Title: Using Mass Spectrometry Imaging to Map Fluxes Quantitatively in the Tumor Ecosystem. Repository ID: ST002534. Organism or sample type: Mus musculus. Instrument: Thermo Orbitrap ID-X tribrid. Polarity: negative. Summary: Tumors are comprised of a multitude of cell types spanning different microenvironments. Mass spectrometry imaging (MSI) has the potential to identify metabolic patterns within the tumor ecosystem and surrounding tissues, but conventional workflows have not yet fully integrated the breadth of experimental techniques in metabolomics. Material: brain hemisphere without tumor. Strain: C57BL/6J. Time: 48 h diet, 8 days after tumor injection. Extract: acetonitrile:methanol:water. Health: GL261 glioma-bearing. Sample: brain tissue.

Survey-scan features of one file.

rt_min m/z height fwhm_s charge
5.36 348.087 2.0e3 13 -
5.36 103.004 1.9e3 27 -
5.36 242.041 1.9e3 9 -
5.36 141.017 1.8e3 7 -
5.36 103.999 1.6e3 23 -
5.36 218.022 1.5e3 7 -
5.36 333.050 1.3e3 9 -
5.39 165.040 2.4e4 11 -
5.39 129.018 4.8e3 13 -
5.39 101.024 3.8e3 11 -
5.39 220.119 2.1e3 7 -
5.39 330.080 1.6e3 9 -
5.42 290.089 6.4e3 13 -
5.42 121.029 3.4e3 15 -
5.42 116.072 2.6e3 18 -
5.42 378.081 2.2e3 7 -
5.42 160.098 2.0e3 7 -
5.42 341.073 1.9e3 9 -
5.45 136.862 2.6e3 16 -
5.45 158.119 1.9e3 13 -
5.45 490.051 1.3e3 9 -
5.48 125.900 9.5e3 7 -
5.48 484.130 6.0e3 13 1
5.48 506.114 3.6e3 13 -
5.51 484.132 1.6e4 11 1
5.51 114.936 1.1e4 11 -
5.51 156.946 6.5e3 68 -
5.51 102.056 5.8e3 17 -
5.51 113.024 4.9e3 7 -
5.51 483.125 4.4e3 9 -
5.51 365.036 3.3e3 15 -
5.51 99.020 3.0e3 13 -
5.51 239.024 2.8e3 22 -
5.51 201.021 2.6e3 15 -
5.51 492.118 2.2e3 11 -
5.51 259.007 1.9e3 18 -
5.51 294.029 1.9e3 22 -
5.51 175.003 1.8e3 16 -
5.54 367.052 2.4e4 22 1
5.54 351.050 2.1e4 13 -
5.54 350.049 1.7e4 11 -
5.54 132.868 1.6e4 13 -
5.54 385.063 1.6e4 20 -
5.54 105.936 1.5e4 45 -
5.54 173.495 9.5e3 16 -
5.54 104.043 9.4e3 15 -
5.54 134.865 8.1e3 17 -
5.54 130.931 7.8e3 13 -
5.54 71.014 7.5e3 16 -
5.54 134.866 6.2e3 17 -
5.54 278.999 5.9e3 16 -
5.54 212.835 5.4e3 18 -
5.54 214.833 4.9e3 16 -
5.54 136.863 4.6e3 11 -
5.54 132.929 4.6e3 68 -
5.54 127.897 4.5e3 32 -
5.54 351.044 3.9e3 11 -
5.54 196.867 3.3e3 15 -
5.54 175.038 3.1e3 15 -
5.54 257.007 3.0e3 9 -
5.54 375.003 3.0e3 7 -
5.54 175.015 2.9e3 13 -
5.54 175.035 2.5e3 18 -
5.54 205.832 2.3e3 11 -
5.54 272.923 2.2e3 11 -
5.54 175.045 2.1e3 11 -
5.54 175.080 2.1e3 13 -
5.54 175.007 1.7e3 15 -
5.54 278.002 1.5e3 17 -
5.54 358.036 1.5e3 11 -
5.54 174.967 1.5e3 15 -
5.54 175.051 1.4e3 13 -
5.57 372.032 1.8e4 11 -
5.57 358.047 1.5e4 11 -
5.57 253.002 1.5e4 11 -
5.57 234.992 1.0e4 11 -
5.57 99.009 9.7e3 13 -
5.57 83.025 9.1e3 20 -
5.57 107.934 8.1e3 17 -
5.57 112.988 4.6e3 49 -
5.57 194.869 4.0e3 15 -
5.57 393.014 4.0e3 11 -
5.57 102.020 3.8e3 15 -
5.57 437.022 3.3e3 11 -
5.57 203.834 2.6e3 11 -
5.57 386.113 2.6e3 18 -
5.57 116.035 2.2e3 18 -
5.57 216.830 2.0e3 13 -
5.57 562.142 1.9e3 9 -
5.57 174.333 1.9e3 17 -
5.57 395.021 1.6e3 15 -
5.57 147.946 1.5e3 43 -
5.57 223.798 1.3e3 13 -
5.57 175.720 1.3e3 15 -
5.57 87.764 1.3e3 9 -
5.60 181.072 1.4e4 9 -
5.60 197.007 1.4e4 17 -
5.60 88.040 6.1e3 9 -
5.60 389.013 4.5e3 11 -
5.60 571.054 3.9e3 13 -
5.60 175.041 3.7e3 13 -
5.60 87.004 3.1e3 13 -
5.60 175.036 3.1e3 13 -
5.60 162.982 2.7e3 28 -
5.60 115.040 2.6e3 19 -
5.60 365.090 2.0e3 7 -
5.60 570.046 1.9e3 9 -
5.60 355.968 1.7e3 16 -
5.60 127.004 1.5e3 18 -
5.63 175.010 2.8e3 16 -
5.63 386.067 2.2e3 18 -
5.63 256.940 1.5e3 18 -
5.66 93.019 4.8e3 21 -
5.66 155.002 2.7e3 19 -
5.66 433.958 1.5e3 11 -
5.69 356.976 1.0e4 22 -
5.69 194.906 6.7e3 7 -
5.69 166.052 6.2e3 8 -
5.69 434.953 4.9e3 20 -
5.69 288.120 4.3e3 11 -
5.69 238.017 3.5e3 17 -
5.69 355.980 2.3e3 20 -
5.72 195.051 1.0e4 9 -
5.72 92.022 6.8e3 23 -
5.72 330.980 4.8e3 19 -
5.72 166.957 2.9e3 8 -
5.72 274.950 2.7e3 24 -
5.72 352.961 2.5e3 13 -
5.72 237.062 1.4e3 15 -
5.72 122.025 1.3e3 53 -
5.72 100.040 1.3e3 146 -
5.76 194.940 1.2e4 6 -
5.76 159.030 1.0e4 8 -
5.76 572.081 6.0e3 11 1
5.76 94.983 5.2e3 11 -
5.76 236.005 2.3e3 15 -
5.79 75.962 1.4e4 35 -
5.79 99.926 1.3e4 10 -
5.79 88.040 7.0e3 11 -
5.79 198.954 5.0e3 17 -
5.79 258.921 3.1e3 15 -
5.79 436.858 1.9e3 12 -
5.79 116.960 1.8e3 15 -
5.79 196.062 1.7e3 10 -
5.79 195.939 1.6e3 12 -
5.79 188.939 1.6e3 12 -
5.79 133.014 1.4e3 15 -
5.79 401.057 1.3e3 12 -
5.79 220.936 1.3e3 10 -
5.82 126.905 2.0e4 24 -
5.82 194.940 1.6e4 8 -
5.82 128.035 1.4e4 30 -
5.82 336.899 1.1e4 13 1
5.82 292.892 8.1e3 12 -
5.82 276.932 7.5e3 13 -
5.82 100.986 7.1e3 21 -
5.82 85.030 6.7e3 13 -
5.82 174.955 6.6e3 12 -
5.82 117.929 6.3e3 10 -
5.82 176.929 6.2e3 12 -
5.82 156.944 6.1e3 12 -
5.82 131.035 5.2e3 14 -
5.82 144.975 4.4e3 15 -
5.82 166.957 4.1e3 8 -
5.82 234.933 4.0e3 12 -
5.82 267.073 3.8e3 15 -
5.82 414.876 3.7e3 13 -
5.82 134.973 3.6e3 12 -
5.82 396.866 2.6e3 10 -
5.82 358.880 2.6e3 10 -
5.82 122.968 2.5e3 12 -
5.82 132.030 2.4e3 12 -
5.82 160.949 2.0e3 26 -
5.82 298.914 1.9e3 12 -
5.82 293.891 1.7e3 10 -
5.82 175.061 1.6e3 10 -
5.82 140.986 1.6e3 17 -
5.82 171.066 1.6e3 10 -
5.82 135.045 1.6e3 53 -
5.82 118.927 1.4e3 15 -
5.82 84.009 1.4e3 62 -
5.82 181.012 1.4e3 10 -
5.82 90.971 1.3e3 17 -
5.85 159.030 2.3e4 8 1
5.85 195.051 1.8e4 10 1
5.85 173.958 1.1e4 12 1
5.85 272.883 1.1e4 12 -
5.85 310.902 1.1e4 12 1
5.85 155.947 9.4e3 12 1
5.85 174.957 8.9e3 23 -
5.85 195.906 8.1e3 13 -
5.85 83.025 8.1e3 15 -
5.85 77.970 7.9e3 46 -
5.85 383.115 7.2e3 8 -
5.85 157.123 6.9e3 78 -
5.85 313.931 6.6e3 10 1
5.85 306.077 5.8e3 17 -
5.85 239.077 5.3e3 10 -
5.85 78.967 5.1e3 12 -
5.85 75.009 4.6e3 48 -
